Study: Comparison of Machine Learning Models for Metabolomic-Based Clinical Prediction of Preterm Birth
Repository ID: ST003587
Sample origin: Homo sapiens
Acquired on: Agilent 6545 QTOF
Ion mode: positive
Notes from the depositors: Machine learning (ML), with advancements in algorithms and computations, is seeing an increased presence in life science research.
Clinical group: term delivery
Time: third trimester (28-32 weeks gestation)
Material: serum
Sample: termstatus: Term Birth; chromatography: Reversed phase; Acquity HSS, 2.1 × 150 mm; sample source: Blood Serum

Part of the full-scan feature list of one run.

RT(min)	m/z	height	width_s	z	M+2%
8.94	254.083	4.4e2	3	-	-
8.94	203.103	4.1e2	2	-	-
8.94	299.081	1.8e3	4	1	-
8.94	341.156	1.7e3	6	-	-
8.94	411.205	1.6e3	3	-	-
8.94	271.086	1.2e3	4	-	-
8.94	281.208	9.8e2	3	-	-
8.94	297.110	6.9e2	4	-	-
8.94	244.128	6.6e2	3	-	-
8.94	127.073	6.1e2	124	-	-
8.95	278.209	1.3e3	5	-	-
8.95	380.254	3.9e2	8	-	-
8.96	241.177	1.7e3	4	-	-
8.96	425.214	1.7e3	3	1	-
8.96	157.083	7.8e2	60	-	-
8.96	357.203	5.1e2	4	-	-
8.96	324.149	4.5e2	7	-	-
8.96	465.245	4.0e2	2	-	-
8.97	89.008	4.9e2	134	-	-
8.97	607.401	1.2e3	12	-	-
8.98	209.190	1.3e3	4	-	-
8.98	191.179	6.5e2	4	-	-
8.98	261.145	6.3e2	4	-	-
8.98	303.192	4.5e2	6	-	-
8.98	395.230	8.6e2	3	-	-
8.98	520.321	5.6e2	15	-	-
8.98	622.389	5.0e2	12	-	-
8.99	514.315	9.7e2	4	1	-
8.99	851.395	1.2e3	3	1	-
8.99	494.252	9.3e2	4	-	-
8.99	119.086	9.1e2	3	-	-
8.99	330.336	4.3e2	6	-	-
9.01	227.083	6.5e2	3	-	-
9.01	188.144	7.8e2	3	-	-
9.02	563.375	1.6e3	10	1	-
9.02	253.631	1.1e3	4	-	-
9.02	187.586	9.8e2	4	-	-
9.02	285.203	4.5e2	3	-	-
9.02	295.189	1.8e3	4	1	-
9.02	92.503	3.9e2	4	-	-
9.03	498.307	6.4e2	10	-	-
9.03	476.796	4.2e2	12	-	-
9.03	490.289	1.1e3	4	1	-
9.03	321.202	6.1e2	6	-	-
9.03	297.240	5.6e2	4	-	-
9.03	255.193	5.5e2	3	-	-
9.04	558.420	4.1e2	7	-	-
9.04	141.591	4.7e2	2	-	-
9.04	298.177	4.1e2	3	-	-
9.05	186.185	5.5e2	6	-	-
9.07	224.143	8.7e2	4	-	-
9.07	239.162	4.5e2	4	-	-
9.07	121.088	9.8e2	6	-	-
9.07	619.401	6.1e2	7	-	-
9.07	600.375	3.9e2	12	-	-
9.08	134.096	4.1e2	4	-	-
9.09	476.295	8.5e2	13	-	-
9.09	212.200	4.0e2	4	-	-
9.09	578.362	5.6e2	9	-	-
9.09	183.175	5.2e2	3	-	-
9.09	265.572	4.0e2	6	-	-
9.10	451.163	9.3e2	8	-	-
9.10	279.193	1.1e3	8	-	-
9.10	251.163	9.6e2	4	-	-
9.11	519.349	2.0e3	10	1	-
9.11	473.145	1.2e3	9	-	-
9.11	454.282	1.1e3	13	-	-
9.11	547.344	7.6e2	7	-	-
9.11	275.161	7.0e2	8	-	-
9.11	191.162	6.6e2	6	-	-
9.11	335.218	5.9e2	12	-	-
9.11	405.223	4.8e2	3	-	-
9.12	122.096	1.2e3	8	-	-
9.12	274.180	6.3e2	3	-	-
9.13	292.190	4.8e2	6	-	-
9.13	198.601	7.9e2	4	-	-
9.14	454.784	4.8e2	13	-	-
9.14	323.146	1.7e3	5	-	-
9.14	307.224	1.4e3	7	-	-
9.16	411.198	7.6e2	8	-	-
9.16	298.346	5.9e2	4	-	-
9.16	329.207	5.8e2	6	-	-
9.16	293.208	4.0e2	9	-	-
9.16	494.322	3.9e2	6	-	-
9.17	518.323	1.6e3	4	-	-
9.17	432.770	6.0e2	15	-	-
9.17	540.304	6.3e2	4	-	-
9.17	278.639	4.9e2	6	-	-
9.17	556.349	4.2e2	12	-	-
9.18	476.325	5.0e2	9	-	-
9.18	259.166	4.1e2	5	-	-
9.18	425.214	3.9e2	8	-	-
9.18	432.269	1.4e3	11	-	-
9.18	261.145	4.7e2	4	-	-
9.20	495.190	6.8e2	4	-	-
9.20	475.323	2.0e3	9	-	-
9.20	410.256	1.4e3	13	-	-
9.20	534.336	4.7e2	12	-	-
9.21	365.171	1.4e3	4	1	-
9.21	542.323	8.6e2	4	1	-
9.21	324.141	8.2e2	4	-	-
9.21	722.464	4.9e2	6	-	-
9.21	429.791	4.6e2	11	-	-
9.22	337.234	1.1e3	4	-	-
9.22	235.167	6.8e2	12	-	-
9.22	242.118	5.5e2	2	-	-
9.22	445.278	4.6e2	4	-	-
9.22	317.172	4.1e2	8	-	-
9.23	319.187	1.5e3	4	-	-
9.24	81.520	1.2e3	133	-	-
9.24	356.279	5.8e2	4	-	-
9.25	278.175	5.6e2	4	-	-
9.25	407.778	4.0e2	9	-	-
9.26	388.243	1.1e3	13	-	-
9.26	397.255	6.3e2	3	-	-
9.26	410.757	5.7e2	12	-	-
9.27	186.186	5.6e2	3	-	-
9.28	593.367	4.4e2	13	-	-
9.28	219.175	4.4e2	5	-	-
9.28	265.177	4.0e2	6	-	-
9.28	153.591	4.0e2	4	-	-
9.28	244.226	5.5e2	3	-	-
9.28	439.229	5.2e2	4	-	-
9.29	295.189	7.9e2	5	-	-
9.29	753.495	6.5e2	11	1	-
9.29	388.744	5.5e2	10	-	-
9.30	305.208	1.8e3	4	1	-
9.30	358.259	4.0e2	2	-	-
9.30	279.098	1.9e3	3	1	-
9.30	351.156	5.8e2	3	-	-
9.31	325.198	6.8e2	4	-	-
9.31	333.165	4.6e2	7	-	-
9.31	143.959	4.2e2	42	-	-
9.31	679.459	2.2e3	7	1	-
9.34	431.297	1.2e3	7	-	-
9.34	571.355	4.8e2	15	-	-
9.34	549.843	4.1e2	10	-	-
9.34	266.639	1.1e3	6	2	-
9.34	267.192	4.3e2	2	-	-
9.34	546.863	4.0e2	5	-	-
9.35	516.305	1.1e3	7	1	-
9.35	710.472	4.4e2	11	-	-
9.35	261.182	4.3e2	7	-	-
9.36	341.208	4.3e2	3	-	-
9.36	383.166	6.7e2	6	-	-
9.36	279.156	4.7e2	7	-	-
9.36	321.202	3.9e2	16	-	-
9.37	365.171	1.0e3	5	-	-
9.38	709.469	1.3e3	10	-	-
9.38	366.229	4.3e2	9	-	-
9.39	549.341	7.7e2	14	-	-
9.39	527.329	9.9e2	14	2	-
9.39	524.850	4.3e2	11	-	-
9.41	170.096	6.5e2	3	-	-
9.42	505.817	6.6e2	13	-	-
9.43	250.179	5.7e2	5	-	-
9.43	157.575	5.6e2	4	-	-
9.43	439.229	5.0e2	3	-	-
9.43	197.594	4.7e2	2	-	-
9.43	234.185	7.0e2	4	-	-
9.43	100.956	4.0e2	8	-	-
9.44	401.174	2.1e3	4	1	-
9.44	220.133	1.3e3	4	-	-
9.44	217.158	1.3e3	4	-	-
9.44	178.088	1.3e3	4	-	-
9.44	227.101	6.6e2	4	-	-
9.44	360.147	6.5e2	4	-	-
9.44	315.682	5.7e2	2	-	-
9.44	453.276	5.6e2	2	-	-
9.44	381.191	4.0e2	2	-	-
9.44	248.201	3.9e2	3	-	-
9.44	298.177	2.5e3	3	1	-
9.44	366.164	2.3e3	3	1	-
9.44	336.195	2.3e3	3	2	-
9.44	259.168	1.8e3	4	1	-
9.44	551.383	1.2e3	3	1	-
9.44	291.156	1.0e3	4	-	-
9.44	418.164	6.5e2	4	-	-
9.44	258.080	4.7e2	3	-	-
9.44	434.150	4.5e2	4	-	-
9.45	305.208	1.4e3	17	-	-
9.45	573.365	9.2e2	3	1	-
9.45	421.117	6.5e2	4	-	-
9.45	231.174	6.0e2	4	-	-
9.45	229.099	4.2e2	5	-	-
9.45	211.127	4.2e2	4	-	-
9.45	485.145	1.4e3	3	-	-
9.45	332.330	9.3e2	5	-	-
9.45	228.101	7.5e2	5	-	-
9.45	57.069	5.7e2	4	-	-
9.46	325.175	6.2e2	5	-	-
9.46	367.208	5.8e2	3	-	-
9.46	665.443	1.7e3	11	1	-
9.46	502.838	5.9e2	10	-	-
9.47	478.291	6.0e2	4	-	-
9.48	505.315	1.2e3	13	-	-
9.48	295.188	1.1e3	7	-	-
9.49	337.104	2.2e3	3	1	-
9.49	585.370	3.9e2	7	-	-
9.50	249.182	2.4e3	5	-	-
9.50	92.503	4.2e2	28	-	-
9.50	277.177	4.4e2	9	-	-
9.51	215.582	6.7e2	4	-	-
9.51	317.172	9.5e2	3	-	-
9.51	310.156	8.4e2	3	-	-
9.51	334.135	5.4e2	4	-	-
9.51	177.081	5.4e2	3	-	-
9.51	387.270	5.0e2	7	-	-
9.52	359.218	2.4e3	4	1	-
9.52	332.138	1.8e3	3	-	-
9.52	350.128	5.5e2	4	-	-
9.52	715.237	5.1e2	2	-	-
9.52	713.240	4.0e2	2	-	-
9.52	502.291	3.9e2	3	-	-
9.52	483.303	1.6e3	13	2	-
9.52	372.108	5.0e2	3	-	-
9.53	341.207	2.2e3	4	1	-
9.53	279.156	1.3e3	5	-	-
9.53	319.224	8.4e2	10	-	-
9.53	288.633	5.3e2	4	-	-
9.55	333.202	4.0e2	3	-	-
9.56	621.417	1.9e3	11	1	-
9.56	423.198	4.8e2	11	-	-
9.56	357.278	9.5e2	4	-	-
9.56	482.323	8.4e2	5	-	-
9.56	209.154	5.8e2	4	-	-
9.56	236.640	4.5e2	2	-	-
9.56	325.161	3.9e2	2	-	-
9.57	480.825	6.5e2	12	2	-
9.57	200.201	6.1e2	4	-	-
9.57	458.812	6.0e2	12	-	-
9.58	544.338	2.3e3	5	1	-
9.59	566.320	8.0e2	5	1	-
9.59	291.647	7.5e2	4	-	-
9.59	373.197	4.0e2	4	-	-
9.60	461.289	1.8e3	11	2	-
9.60	383.166	5.6e2	6	-	-
9.60	377.192	4.4e2	8	-	-
9.60	622.389	4.2e2	11	2	-
9.61	347.161	1.0e3	4	-	-
9.63	367.172	4.6e2	5	-	-
9.63	265.624	4.0e2	3	-	-
9.64	311.126	4.9e2	3	-	-
9.64	252.127	4.7e2	3	-	-
9.64	285.101	4.6e2	4	-	-
9.64	459.313	3.9e2	8	-	-
9.64	526.300	1.5e3	6	1	-
9.64	258.624	1.2e3	3	-	-
9.64	359.218	1.1e3	3	-	-
9.64	284.331	1.1e3	12	-	-
9.64	313.096	8.5e2	4	-	-
9.64	363.177	8.4e2	3	-	-
9.64	250.179	8.3e2	13	-	-
9.64	335.218	6.2e2	6	-	-
9.65	500.273	1.4e3	4	1	-
9.65	453.245	7.6e2	3	-	-
9.65	605.385	6.4e2	7	-	-
9.65	235.168	4.9e2	4	-	-
9.65	577.391	1.9e3	9	-	-
9.65	425.214	5.4e2	5	-	-
9.65	274.273	5.0e2	90	-	-
9.65	123.044	4.6e2	3	-	-
9.66	291.231	1.6e3	3	-	-
9.66	179.107	1.1e3	3	-	-
9.66	259.127	4.1e2	2	-	-
9.66	600.376	6.5e2	11	2	-
9.67	524.273	7.4e2	3	-	-
9.67	436.799	6.6e2	11	-	-
9.67	578.392	6.0e2	10	-	-
9.67	270.624	6.6e2	3	-	-
9.68	439.276	1.7e3	13	2	-
9.68	347.218	8.3e2	5	-	-
9.68	578.363	7.4e2	14	2	-
9.68	111.020	4.2e2	3	-	-
9.69	293.150	5.1e2	3	-	-
9.70	140.068	1.9e3	7	-	-
9.70	256.196	5.2e2	4	-	-
9.71	590.320	1.6e3	3	1	-
9.71	200.201	1.5e3	4	-	-
9.71	287.633	1.4e3	5	2	-
9.71	621.280	4.4e2	6	-	-
9.71	642.245	4.3e2	5	-	-
9.72	288.633	2.2e3	6	2	-
9.72	568.336	2.0e3	5	1	-
9.72	801.986	1.2e3	3	2	-
9.72	600.278	7.0e2	5	-	-
9.72	547.297	6.9e2	3	-	-
9.72	619.256	6.7e2	5	-	-
9.72	546.795	6.0e2	4	-	-
9.72	798.977	4.6e2	3	2	-
9.72	610.307	2.0e3	4	1	-
9.72	627.297	1.4e3	5	1	-
9.72	604.290	1.4e3	6	1	-
9.72	558.293	9.7e2	4	1	-
9.72	289.631	9.1e2	6	2	-
9.72	271.657	5.6e2	5	-	-
9.72	550.303	5.4e2	3	2	-
9.73	287.131	1.4e3	6	-	-
9.73	548.298	6.1e2	4	2	-
9.73	813.985	4.5e2	2	2	-
9.73	549.298	3.9e2	3	-	-
9.75	551.311	1.1e3	4	2	-
9.75	811.536	6.3e2	12	1	-
9.76	453.244	1.4e3	4	1	-
9.76	553.871	5.1e2	12	2	-
9.76	299.218	4.8e2	5	-	-
9.76	300.633	4.1e2	5	-	-
9.77	556.350	1.1e3	13	-	-
9.77	255.175	4.7e2	5	-	-
9.78	417.263	1.5e3	14	2	-
9.78	326.377	1.2e3	5	-	-
9.78	219.195	9.7e2	4	-	-
9.78	236.221	4.5e2	3	-	-
9.79	307.166	1.4e3	3	1	-
9.79	291.192	7.9e2	7	-	-
9.79	556.851	6.3e2	12	-	-
9.79	339.192	4.6e2	5	-	-
9.79	149.023	4.5e2	2	-	-
9.80	411.270	1.2e3	3	-	-
9.80	327.213	8.0e2	3	-	-
9.80	414.786	5.9e2	15	-	-
9.80	325.176	5.4e2	3	-	-
9.80	233.192	3.9e2	4	-	-
9.80	273.109	2.3e3	4	1	-
9.81	533.364	1.6e3	9	1	-
9.81	352.199	5.4e2	3	-	-
9.81	314.341	4.1e2	9	-	-
9.82	454.291	4.3e2	4	-	-
9.83	347.161	9.8e2	5	-	-
9.83	347.181	4.9e2	10	-	-
9.83	279.195	1.5e3	4	1	-
9.83	202.591	4.6e2	4	-	-
9.83	92.503	4.2e2	10	-	-
9.84	767.511	8.8e2	12	1	-
9.84	391.163	7.0e2	3	-	-
9.84	437.192	5.0e2	13	-	-
9.84	295.189	4.7e2	3	-	-
9.84	738.503	4.3e2	8	-	-
9.85	532.360	4.3e2	11	-	-
9.86	534.337	1.5e3	11	2	-
9.86	395.250	1.5e3	11	2	-
9.86	263.198	8.6e2	4	-	-
9.86	186.980	4.0e2	8	-	-
9.87	737.500	1.1e3	8	-	-
9.87	531.859	6.5e2	13	-	-
9.88	70.991	6.9e2	92	-	-
9.88	69.994	1.4e3	117	-	-
9.89	513.326	4.8e2	10	-	-
9.90	339.213	3.9e2	4	-	-
9.91	518.321	2.4e3	5	1	-
9.91	267.647	1.9e3	4	2	-
9.92	512.825	9.8e2	12	-	-
9.92	651.409	3.9e2	11	-	-
9.93	373.236	4.0e2	4	-	-
9.94	723.485	1.6e3	11	1	-
9.94	435.134	5.1e2	4	-	-
9.95	512.323	1.7e3	12	-	-
9.95	489.338	1.1e3	7	-	-
9.95	218.106	8.3e2	4	-	-
9.95	177.080	5.9e2	4	-	-
9.95	236.095	4.9e2	5	-	-
9.95	333.202	4.1e2	9	-	-
9.96	274.180	1.9e3	3	1	-
9.96	400.125	1.2e3	3	-	-
9.96	509.846	7.4e2	14	2	-
9.96	317.208	5.5e2	11	-	-
9.96	402.121	4.9e2	2	-	-
9.96	350.167	4.5e2	3	-	-
9.96	337.176	4.4e2	3	-	-
9.96	619.304	4.0e2	1	-	-
9.96	315.194	1.5e3	4	1	-
9.96	349.167	1.1e3	4	2	-
9.96	332.138	1.0e3	3	-	-
9.96	197.593	8.9e2	5	-	-
9.96	368.218	7.1e2	4	-	-
9.96	421.745	5.7e2	3	-	-
9.96	107.966	4.4e2	16	-	-
9.96	92.503	4.2e2	6	-	-
9.97	249.184	1.9e3	5	-	-
9.97	449.148	1.6e3	4	1	-
9.97	161.096	2.4e3	4	1	-
9.97	393.157	2.2e3	5	1	-
9.97	215.106	2.1e3	4	2	-
9.97	332.221	1.8e3	4	-	-
9.97	670.315	8.9e2	3	1	-
9.97	203.107	6.3e2	5	-	-
9.97	221.117	5.5e2	5	-	-
9.97	546.354	5.5e2	5	-	-
9.97	165.075	5.3e2	5	-	-
9.97	117.959	5.2e2	198	-	-
9.97	639.384	5.2e2	4	-	-
9.97	269.138	5.1e2	4	-	-
9.97	293.172	4.0e2	3	-	-
9.97	359.218	4.0e2	4	-	-
9.97	410.147	4.0e2	3	-	-
9.98	194.593	2.5e3	4	2	-
9.98	206.101	2.1e3	4	2	-
9.98	328.179	1.9e3	3	2	-
9.98	297.239	6.2e2	4	-	-
9.98	165.054	5.8e2	5	-	-
